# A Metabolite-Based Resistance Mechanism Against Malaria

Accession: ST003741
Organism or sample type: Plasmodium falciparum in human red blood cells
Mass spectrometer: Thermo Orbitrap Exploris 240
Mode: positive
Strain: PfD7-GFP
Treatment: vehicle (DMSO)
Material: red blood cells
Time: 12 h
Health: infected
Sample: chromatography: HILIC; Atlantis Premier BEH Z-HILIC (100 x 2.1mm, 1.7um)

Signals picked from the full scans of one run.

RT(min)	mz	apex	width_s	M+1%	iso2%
12.33	841.612	1.3e5	6	-	-
12.33	799.263	7.0e4	9	-	-
12.33	759.299	6.6e4	6	-	-
12.33	843.833	6.2e4	7	-	-
12.33	889.820	6.0e4	8	-	-
12.35	891.000	2.4e5	7	-	-
12.35	199.180	1.5e5	414	-	-
12.35	799.316	9.5e4	20	-	-
12.35	234.087	8.6e4	14	-	-
12.35	840.553	7.1e4	7	-	-
12.35	205.081	6.1e4	5	-	-
12.36	114.066	3.6e5	80	-	-
12.36	298.150	1.5e5	12	-	-
12.36	253.081	1.2e5	9	-	-
12.36	892.996	7.1e4	4	-	-
12.36	360.223	6.9e4	5	-	-
12.38	194.117	3.7e5	12	-	-
12.38	205.154	1.8e5	7	-	-
12.38	522.202	1.2e5	6	-	-
12.38	843.499	1.2e5	6	-	-
12.38	708.079	9.4e4	7	-	-
12.38	263.082	7.1e4	8	-	-
12.38	243.140	6.3e4	12	-	-
12.38	892.236	6.2e4	5	-	-
12.43	278.080	4.9e5	6	10	-
12.43	621.855	1.0e5	15	59	-
12.43	842.498	6.1e4	9	-	-
12.44	890.646	2.2e5	16	-	-
12.49	115.123	2.9e5	173	-	-
12.56	74.095	8.2e4	4	-	-
12.58	274.103	1.4e5	6	-	-
12.58	759.401	7.2e4	14	-	-
12.59	272.171	8.2e4	6	-	-
12.62	840.999	6.1e4	6	-	-
12.66	276.118	3.0e5	6	12	-
12.67	799.264	5.9e4	6	-	-
12.69	191.066	1.2e5	12	-	-
12.70	725.400	7.8e4	22	81	-
12.72	893.234	6.9e4	10	-	-
12.75	240.180	1.3e5	42	-	-
